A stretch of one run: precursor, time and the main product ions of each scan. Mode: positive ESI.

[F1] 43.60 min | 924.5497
922.0083, 999;
923.0165, 318;
924.5617, 229;
922.1364, 61;
446.2999, 41;
615.0416, 41;
658.8138, 39;
677.9502, 35;
789.9994, 26

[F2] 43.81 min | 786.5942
184.0746, 999;
786.5938, 237;
784.5842, 202;
783.4702, 186;
185.0726, 119;
782.9988, 109;
782.9506, 76;
503.8105, 68;
659.9200, 68;
649.5523, 56

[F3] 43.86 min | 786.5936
184.0734, 999;
786.5990, 242;
784.5878, 150;
784.6657, 46;
782.9807, 44;
723.5674, 40;
185.0793, 32;
478.3365, 32;
782.4894, 31;
649.5402, 29

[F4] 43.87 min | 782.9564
184.0730, 999;
782.9628, 68;
449.2987, 55;
185.0785, 54;
186.0952, 48;
498.2657, 47;
645.5018, 43;
387.2852, 33

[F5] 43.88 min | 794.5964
184.0737, 999;
794.5877, 138;
104.1079, 76;
185.0725, 69;
609.5105, 55;
124.9984, 55;
791.4568, 49;
760.9426, 36;
761.4665, 34;
590.5385, 32

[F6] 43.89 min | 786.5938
184.0724, 999;
786.6000, 335;
784.5771, 244;
185.0811, 57;
132.0013, 55;
154.1636, 50;
444.7042, 49;
782.5806, 44;
782.4599, 34

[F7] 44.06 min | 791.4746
184.0742, 999;
791.4816, 512;
787.6022, 164;
788.6163, 129;
499.7902, 83;
671.5613, 83;
789.4231, 78;
789.6135, 73;
788.5019, 55

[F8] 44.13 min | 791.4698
184.0749, 999;
791.4747, 622;
185.0756, 93;
787.6044, 56;
788.6021, 46;
125.0016, 38;
605.5597, 36;
789.6433, 29;
110.1326, 29;
415.1195, 28

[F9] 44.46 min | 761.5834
184.0737, 999;
185.0768, 184;
761.5854, 130;
131.0916, 97;
758.5474, 89;
623.4926, 81;
151.1521, 76;
472.8064, 74;
125.0003, 54;
757.5474, 50

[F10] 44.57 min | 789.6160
184.0738, 999;
786.5919, 211;
787.6132, 127;
449.0125, 60;
787.6780, 59;
74.0653, 55;
789.6127, 49;
164.0088, 47;
605.5592, 42;
786.5255, 42

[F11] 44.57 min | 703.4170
184.0748, 999;
703.4244, 507;
185.0751, 101;
701.5627, 65;
124.9972, 46;
701.3915, 22

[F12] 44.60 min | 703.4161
184.0744, 999;
703.4234, 639;
185.0788, 74;
124.9981, 57;
701.5554, 41;
672.3957, 38;
186.0835, 34;
572.7528, 26

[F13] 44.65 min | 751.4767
184.0735, 999;
751.4778, 954;
748.5687, 116;
146.9817, 103;
361.2631, 103;
307.3121, 97;
392.2915, 94;
611.5710, 94;
186.0846, 92;
611.5345, 84

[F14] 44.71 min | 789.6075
184.0741, 999;
787.6213, 180;
786.6031, 174;
789.6064, 118;
185.0762, 106;
785.5599, 81;
649.5400, 70;
520.7799, 67;
787.5135, 65;
120.9737, 64

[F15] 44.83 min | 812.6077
184.0729, 999;
810.5757, 218;
146.9862, 113;
628.5384, 80;
809.4908, 78;
177.8675, 76;
146.9171, 74;
769.2225, 73;
808.5711, 72;
186.0815, 62

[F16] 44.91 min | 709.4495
707.4517, 999;
706.5927, 66;
619.3777, 65;
707.9113, 55;
705.5855, 43;
707.3149, 43;
184.0740, 42

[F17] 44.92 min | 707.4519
707.4545, 999;
184.0724, 342;
704.5789, 130;
703.5721, 98;
125.0019, 70;
185.0753, 67;
466.9978, 62;
705.5908, 62;
166.0709, 53;
336.1226, 52

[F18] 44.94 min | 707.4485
707.4500, 999;
184.0747, 580;
703.5781, 109;
704.5794, 103;
185.0774, 70;
125.0001, 66;
186.0733, 49;
705.5036, 45;
498.7951, 39;
705.5708, 37

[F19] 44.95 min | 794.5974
184.0736, 999;
794.5992, 241;
185.0760, 112;
791.4769, 70;
792.4841, 68;
790.6124, 39;
665.1981, 39;
708.6933, 38;
792.5551, 37;
186.0680, 32

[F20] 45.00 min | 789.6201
184.0734, 999;
185.0770, 253;
786.5994, 225;
787.6072, 114;
789.6141, 106;
146.9798, 80;
785.5872, 76;
504.3369, 49;
786.5085, 46;
605.5274, 44

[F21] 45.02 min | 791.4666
184.0747, 999;
789.6215, 192;
791.4619, 126;
788.6192, 122;
185.0777, 115;
605.5437, 77;
787.6131, 61;
136.0849, 57;
723.6062, 56;
186.0791, 53

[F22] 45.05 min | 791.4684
184.0737, 999;
788.6216, 155;
789.6211, 107;
185.0802, 70;
787.6761, 69;
164.0138, 65;
164.0333, 59;
46.9651, 53;
604.5569, 51;
606.5493, 44

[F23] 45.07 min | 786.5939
184.0744, 999;
784.5804, 195;
185.0757, 67;
124.9979, 47;
605.5502, 41;
782.5755, 28;
603.5439, 27;
185.1905, 26;
723.5320, 26;
146.9843, 23

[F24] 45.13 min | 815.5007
184.0729, 999;
813.6631, 140;
52.0083, 83;
812.5949, 79;
811.6031, 74;
634.5220, 56;
813.6032, 55;
478.3606, 52

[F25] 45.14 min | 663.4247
663.4295, 999;
234.9121, 44;
537.3800, 44

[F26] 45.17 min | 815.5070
184.0734, 999;
815.5113, 710;
812.6293, 139;
813.6695, 103;
111.1190, 71;
124.9985, 71;
185.0759, 69;
478.3478, 66;
146.9792, 64;
190.1448, 59

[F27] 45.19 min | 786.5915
184.0736, 999;
784.5869, 238;
786.5908, 225;
185.0789, 90;
603.5209, 34;
783.5577, 32;
126.0042, 31;
186.0681, 29;
125.0031, 21

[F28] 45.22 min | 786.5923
184.0748, 999;
786.6036, 173;
784.5884, 172;
185.0775, 78;
124.9988, 43;
783.6089, 36;
128.0928, 34;
104.1101, 32;
164.0177, 26;
126.0038, 21

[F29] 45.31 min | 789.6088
184.0734, 999;
786.5926, 329;
787.5987, 245;
185.0767, 96;
785.5881, 95;
186.0714, 88;
787.6812, 73;
623.9329, 66;
339.2894, 64;
146.9751, 51

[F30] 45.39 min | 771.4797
771.4856, 999;
184.0741, 994;
627.5329, 244;
628.5231, 162;
768.5660, 119;
341.3046, 114;
769.5677, 97;
683.7593, 63;
769.6526, 60;
710.4243, 58

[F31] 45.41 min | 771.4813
771.4855, 999;
184.0735, 742;
628.5396, 173;
768.5689, 149;
769.5626, 133;
627.5324, 89;
341.3087, 69;
185.0784, 65;
626.4786, 61;
385.2867, 58

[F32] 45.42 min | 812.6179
184.0741, 999;
810.5916, 254;
809.5839, 152;
185.0780, 122;
146.9893, 87;
806.5709, 83;
186.0778, 71;
810.6962, 65;
627.5179, 62;
763.4786, 55

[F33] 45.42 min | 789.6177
184.0748, 999;
786.6042, 238;
185.0794, 179;
787.6049, 162;
785.5810, 87;
125.0009, 81;
605.5384, 60;
603.5314, 58;
159.0327, 51;
747.5355, 48

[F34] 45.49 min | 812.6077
184.0733, 999;
810.6078, 217;
812.6167, 198;
185.0773, 108;
629.5455, 97;
626.5049, 74;
177.1418, 73;
590.5486, 73;
728.7095, 73;
186.0794, 60

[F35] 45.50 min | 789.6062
184.0746, 999;
786.5892, 476;
787.6144, 146;
185.0784, 106;
787.5095, 94;
606.5564, 75;
151.1304, 71;
785.5847, 62;
186.0772, 58;
605.5299, 49

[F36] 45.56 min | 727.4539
727.4584, 999;
364.2630, 233;
184.0720, 230;
361.2760, 215;
724.5209, 170;
365.2656, 151;
362.2794, 147;
725.5267, 99;
266.2817, 95;
584.5033, 74

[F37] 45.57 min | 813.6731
184.0735, 999;
810.6060, 144;
811.5959, 98;
813.6844, 83;
479.3702, 59;
137.0933, 58;
447.8592, 56;
810.0565, 43;
752.7162, 42;
680.7170, 38

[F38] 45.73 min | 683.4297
683.4398, 999;
597.3368, 73;
546.3613, 57;
679.4628, 55;
679.4226, 51;
146.9824, 46;
679.9570, 45;
621.7153, 44;
547.3388, 37

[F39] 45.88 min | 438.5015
438.5029, 999;
214.2605, 127;
394.8296, 77;
396.9044, 75;
400.8465, 54

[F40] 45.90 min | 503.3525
503.3543, 999;
501.3029, 322;
319.1353, 228;
443.3003, 166;
416.8464, 77;
322.8549, 76;
320.1791, 69;
444.3181, 60;
467.8026, 58;
300.8871, 53

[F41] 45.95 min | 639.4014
639.4061, 999;
636.9474, 60;
175.1364, 56;
548.8040, 44;
442.8305, 37

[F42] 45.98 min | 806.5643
184.0754, 999;
806.5715, 123;
185.0757, 62;
125.0032, 49;
146.9809, 43;
186.0728, 28;
625.5222, 22

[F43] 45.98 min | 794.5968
184.0740, 999;
794.6073, 363;
792.5773, 145;
185.0824, 77;
545.4670, 70;
98.9856, 67;
654.5203, 54;
727.5502, 54;
790.5452, 53;
120.9619, 50

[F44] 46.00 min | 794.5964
184.0744, 999;
794.6039, 327;
186.0771, 227;
185.0769, 103;
653.5403, 103;
792.5637, 99;
98.9914, 88;
645.3745, 88;
791.5133, 86;
124.9964, 83

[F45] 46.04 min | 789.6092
184.0744, 999;
786.5933, 156;
186.0808, 124;
789.6202, 117;
185.0726, 95;
787.5936, 69;
605.5350, 62;
785.5926, 54;
370.0794, 45;
785.9982, 45

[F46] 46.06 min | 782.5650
184.0736, 999;
780.5809, 45;
782.5540, 45;
166.0636, 44;
186.0847, 41;
125.0024, 37;
599.4947, 35;
185.0715, 33

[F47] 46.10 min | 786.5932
184.0745, 999;
786.5900, 264;
784.5862, 245;
185.0748, 171;
49.0074, 40;
782.5569, 39;
522.3560, 37;
461.2575, 31;
517.3737, 31;
146.9855, 25

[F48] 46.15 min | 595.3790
595.3804, 999;
465.2358, 107;
526.3115, 71;
466.2412, 45;
230.1101, 38;
510.2730, 38;
593.3704, 37;
271.1540, 35;
528.8025, 34;
592.3487, 34

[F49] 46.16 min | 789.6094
184.0741, 999;
786.6065, 252;
787.6025, 209;
185.0759, 195;
785.5836, 129;
785.8311, 101;
653.5269, 89;
789.6186, 89;
146.9796, 71;
237.2215, 69

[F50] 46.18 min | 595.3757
595.3798, 999;
509.2716, 83;
526.2903, 56;
344.2480, 50;
104.1103, 48;
127.0307, 48;
527.2779, 35;
592.4380, 35;
243.1181, 32

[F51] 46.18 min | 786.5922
184.0723, 999;
786.5991, 268;
784.5891, 205;
185.0712, 74;
782.5640, 57;
649.5162, 50;
186.0817, 40;
721.2864, 39;
104.1019, 28;
603.5280, 27

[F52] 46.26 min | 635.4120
633.1534, 999;
137.1048, 348;
158.9848, 342;
485.0802, 331;
573.1786, 263

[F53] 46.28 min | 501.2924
461.2615, 999;
341.3060, 616;
443.2524, 344;
381.2900, 297;
462.2568, 186;
342.3149, 165;
501.2880, 163;
420.8057, 158;
195.0022, 152;
368.8795, 115

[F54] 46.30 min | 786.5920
184.0742, 999;
784.5822, 388;
185.0747, 136;
783.5613, 50;
141.0745, 46;
185.9896, 46;
603.5280, 46;
125.0039, 45;
146.9845, 45;
649.5255, 36

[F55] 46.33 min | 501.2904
461.2624, 999;
341.3082, 595;
195.0065, 278;
443.2519, 241;
462.2632, 233;
381.3074, 231;
342.3029, 150;
381.2841, 131;
284.2968, 114;
158.9649, 112

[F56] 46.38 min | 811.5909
184.0734, 999;
185.0786, 207;
811.5990, 115;
807.5572, 108;
625.5264, 90;
470.3530, 81;
809.6001, 78;
146.9784, 71;
808.5964, 68;
442.1675, 55

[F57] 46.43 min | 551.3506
551.3565, 999;
215.0957, 41;
127.0374, 33;
199.0905, 30;
465.2421, 30;
230.1102, 27;
271.1453, 27;
163.0366, 21;
320.9020, 21;
549.0153, 20

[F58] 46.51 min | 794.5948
184.0742, 999;
146.9746, 112;
185.0705, 95;
792.5759, 89;
790.5428, 84;
609.5261, 74;
384.2374, 73;
469.3998, 57;
98.9879, 55;
164.0108, 55

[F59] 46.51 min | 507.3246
155.0656, 999;
504.3056, 990;
243.1221, 906;
462.8174, 728;
142.0633, 551;
171.0522, 551;
199.1014, 514;
505.3121, 514;
143.0622, 504;
271.1554, 486

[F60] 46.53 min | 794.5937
184.0729, 999;
794.5992, 325;
790.5566, 85;
792.6004, 85;
185.0795, 64;
640.7134, 62;
792.5510, 61;
756.5642, 57;
729.7122, 50

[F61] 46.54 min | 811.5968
184.0741, 999;
811.6074, 165;
185.0758, 92;
808.5916, 70;
809.5594, 66;
186.0802, 60;
807.5708, 60;
125.0065, 48;
675.5475, 39;
91.0529, 39

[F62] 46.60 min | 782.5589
184.0742, 999;
125.0001, 87;
184.1063, 79;
185.0750, 67;
756.5372, 41;
771.0100, 40;
780.5453, 40;
577.5280, 34;
779.5753, 32;
639.5747, 31

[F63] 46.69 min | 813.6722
184.0743, 999;
810.5927, 309;
811.6038, 200;
185.0794, 118;
628.5035, 80;
330.2355, 79;
104.1059, 74;
546.3492, 66;
150.1183, 60;
186.0854, 51

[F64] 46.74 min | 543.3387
487.2768, 999;
104.1057, 246;
341.3081, 244;
146.9813, 173;
488.2837, 82;
498.5032, 76;
443.2696, 61;
480.7860, 56;
541.5141, 56;
540.5067, 46

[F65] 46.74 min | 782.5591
184.0738, 999;
146.9829, 98;
185.0821, 77;
780.5610, 69;
608.3343, 58;
779.5575, 58;
164.9869, 57;
240.1826, 55;
759.8130, 55;
780.5048, 52

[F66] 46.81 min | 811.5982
184.0740, 999;
186.0709, 120;
811.6041, 103;
146.9801, 94;
808.5871, 91;
809.5821, 88;
185.0737, 86;
807.5656, 78;
125.0025, 70;
104.1059, 68

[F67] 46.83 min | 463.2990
463.3020, 999;
156.0761, 101;
337.1689, 70;
215.0909, 58;
127.0406, 56;
199.0874, 49;
179.1530, 36;
111.0443, 34;
243.1255, 29;
391.2301, 27

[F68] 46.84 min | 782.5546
184.0736, 999;
782.5630, 135;
146.9741, 64;
780.5479, 58;
504.2307, 45;
115.0797, 44;
184.0407, 43;
757.5461, 42;
645.5162, 39;
185.0806, 38

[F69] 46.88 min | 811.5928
184.0743, 999;
185.0786, 172;
811.5959, 170;
808.5801, 115;
807.5670, 82;
627.5251, 64;
809.5920, 63;
262.0565, 52;
697.4586, 50;
293.2021, 47

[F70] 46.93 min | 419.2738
419.2774, 999;
293.1395, 122;
348.1958, 81;
171.0623, 74;
314.2029, 67;
343.2102, 59;
308.9050, 53;
367.2039, 53;
341.3296, 52;
417.2562, 52

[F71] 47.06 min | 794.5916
184.0745, 999;
346.2834, 131;
792.5701, 109;
185.0792, 107;
790.6491, 105;
607.5446, 98;
756.5561, 95;
346.2538, 87;
792.6574, 86;
757.5707, 84

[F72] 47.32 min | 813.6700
184.0739, 999;
810.6013, 218;
811.5898, 184;
813.6722, 125;
185.0765, 121;
627.5311, 67;
466.5192, 60;
150.1323, 46;
758.5312, 46;
125.0059, 40

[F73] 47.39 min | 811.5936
184.0747, 999;
811.5977, 169;
185.0773, 107;
808.5917, 96;
146.9835, 73;
809.5993, 70;
809.5389, 69;
807.5652, 60;
150.1288, 47;
627.5310, 41

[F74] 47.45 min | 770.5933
184.0732, 999;
770.6047, 214;
768.5164, 191;
185.0734, 179;
768.5553, 160;
627.5395, 156;
341.3102, 137;
628.5414, 131;
146.9768, 98;
768.5730, 93

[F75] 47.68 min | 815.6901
184.0739, 999;
813.6660, 177;
815.7006, 128;
812.6137, 125;
627.5389, 120;
811.5967, 98;
813.5999, 98;
633.5276, 93;
812.5210, 89;
150.1283, 71

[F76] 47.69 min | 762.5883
184.0725, 999;
760.5889, 205;
185.0785, 142;
553.5235, 113;
625.4966, 95;
762.5912, 92;
760.8452, 82;
759.5787, 81;
759.9648, 75;
758.5599, 74

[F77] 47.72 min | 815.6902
184.0746, 999;
812.6271, 196;
813.6787, 180;
185.0743, 133;
815.6927, 113;
813.6200, 99;
812.5867, 91;
811.6073, 73;
150.1254, 71;
146.9965, 48

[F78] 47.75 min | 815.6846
184.0740, 999;
813.6754, 290;
812.6088, 253;
813.6019, 183;
150.1237, 180;
186.0813, 123;
146.9832, 116;
811.6078, 87;
676.5200, 70;
736.7223, 69

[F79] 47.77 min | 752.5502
146.9817, 999;
573.4925, 456;
551.5049, 370;
750.5531, 301;
361.2735, 235;
239.2412, 233;
364.2609, 202;
184.0757, 190;
390.3141, 190;
478.3402, 187

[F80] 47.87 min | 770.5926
184.0716, 999;
770.5994, 216;
768.5519, 148;
185.0805, 139;
767.5342, 129;
146.9806, 124;
341.3112, 121;
628.5503, 104;
734.5443, 103;
627.5347, 95

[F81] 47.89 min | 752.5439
146.9828, 999;
551.5043, 369;
184.0751, 257;
573.4854, 212;
750.5187, 139;
364.2553, 133;
239.2420, 115;
135.1194, 103;
750.5531, 100;
500.3206, 98

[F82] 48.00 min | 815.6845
184.0735, 999;
813.6956, 191;
812.5974, 180;
185.0738, 108;
150.1299, 82;
195.0003, 58;
811.6025, 58;
720.1917, 54;
757.5511, 50;
480.5354, 48

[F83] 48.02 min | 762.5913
184.0737, 999;
762.5914, 194;
760.5885, 166;
758.5506, 132;
758.6215, 95;
146.9852, 88;
726.5238, 83;
759.5721, 83;
730.4471, 67;
185.0950, 64

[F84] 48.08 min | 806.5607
184.0734, 999;
806.5663, 297;
627.5279, 155;
146.9840, 148;
625.5173, 113;
185.0754, 112;
164.9943, 109;
804.4703, 92;
751.6005, 80;
104.1079, 78

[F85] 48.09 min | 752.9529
146.9808, 999;
752.9546, 799;
697.4742, 775;
573.4779, 593;
184.0750, 556;
551.5019, 397;
574.4906, 321;
750.5394, 286;
389.3029, 228;
390.2932, 219

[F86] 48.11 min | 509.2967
509.3018, 999;
449.2390, 158;
167.9811, 129;
255.2344, 44;
507.3676, 39;
272.9311, 38;
450.2288, 37;
460.8113, 34;
507.3261, 33;
506.7971, 29

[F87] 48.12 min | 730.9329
184.0746, 999;
729.4302, 24;
185.0808, 22;
125.0020, 21;
104.1069, 21

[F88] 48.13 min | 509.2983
509.3029, 999;
449.2365, 146;
507.3254, 106;
167.9817, 100;
451.2607, 54;
255.2335, 52;
462.8180, 44;
395.1998, 44;
460.8050, 41;
124.0790, 40

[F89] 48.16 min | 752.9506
573.4810, 999;
146.9814, 707;
551.4964, 631;
697.4745, 558;
387.2826, 386;
184.0747, 380;
389.3048, 350;
750.5461, 345;
574.4858, 283;
552.4948, 278

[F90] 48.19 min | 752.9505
146.9810, 999;
573.4889, 773;
752.9530, 766;
551.5021, 711;
184.0724, 620;
697.4802, 594;
750.5274, 529;
361.2716, 419;
552.4998, 401;
574.5069, 401

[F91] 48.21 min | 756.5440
756.5513, 999;
146.9814, 570;
184.0742, 256;
573.4849, 183;
752.9730, 131;
551.4995, 117;
574.4982, 110;
753.4614, 109;
552.5157, 92;
697.4903, 82

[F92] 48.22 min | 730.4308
184.0741, 999;
730.4376, 106;
478.3356, 41;
185.0781, 37;
727.4453, 30;
124.9994, 29;
496.3468, 28;
253.1176, 27;
726.5185, 27;
686.7398, 21

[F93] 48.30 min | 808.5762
184.0743, 999;
146.9819, 147;
625.5150, 96;
808.5754, 90;
150.1248, 67;
185.0725, 53;
806.5673, 40;
627.5300, 39;
207.9960, 37;
603.5338, 34

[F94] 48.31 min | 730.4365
184.0731, 999;
730.4365, 189;
146.9805, 39;
686.4396, 38;
728.5506, 33;
726.5268, 33;
140.9398, 32;
404.9177, 29;
709.1469, 29;
337.2606, 26

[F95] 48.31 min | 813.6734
184.0750, 999;
811.6100, 282;
150.1286, 237;
810.5966, 220;
813.6777, 179;
146.9811, 97;
185.0766, 91;
627.4974, 85;
208.0039, 78;
125.0032, 61

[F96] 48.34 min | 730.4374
184.0740, 999;
730.4423, 164;
185.0742, 71;
728.5068, 47;
104.1041, 33;
728.4532, 32;
146.9821, 31;
726.5591, 29;
727.5316, 29;
260.1629, 25

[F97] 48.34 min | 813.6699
184.0734, 999;
810.5981, 244;
150.1264, 232;
813.6706, 194;
811.6103, 190;
185.0808, 129;
627.5268, 82;
809.5806, 80;
146.9814, 63;
809.7081, 50

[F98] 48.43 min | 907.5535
907.5562, 999;
283.0193, 44;
777.5717, 38;
905.6076, 34;
656.4032, 31;
614.3898, 31;
836.6782, 26;
778.5500, 25;
905.0714, 24;
905.7280, 24

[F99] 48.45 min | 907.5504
907.5537, 999;
184.0789, 45;
653.6100, 38;
771.5856, 27;
770.4781, 23;
835.7020, 22;
836.6555, 20;
905.6135, 19;
864.6215, 18;
756.5057, 17

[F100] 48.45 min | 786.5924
184.0729, 999;
786.6008, 246;
784.5829, 98;
146.9849, 88;
756.5584, 64;
185.0771, 51;
579.5455, 44;
605.5479, 43;
757.5320, 37;
116.1226, 33

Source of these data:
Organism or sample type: Homo sapiens
MS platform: maXis
Study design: Metabolomics of human cystic fibrosis lung tissue samples analysed by mass spectrometry.
Material: lung tissue
Method: maXis instrument
Clinical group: cystic fibrosis
Data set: CysticFibrosis LungTissue
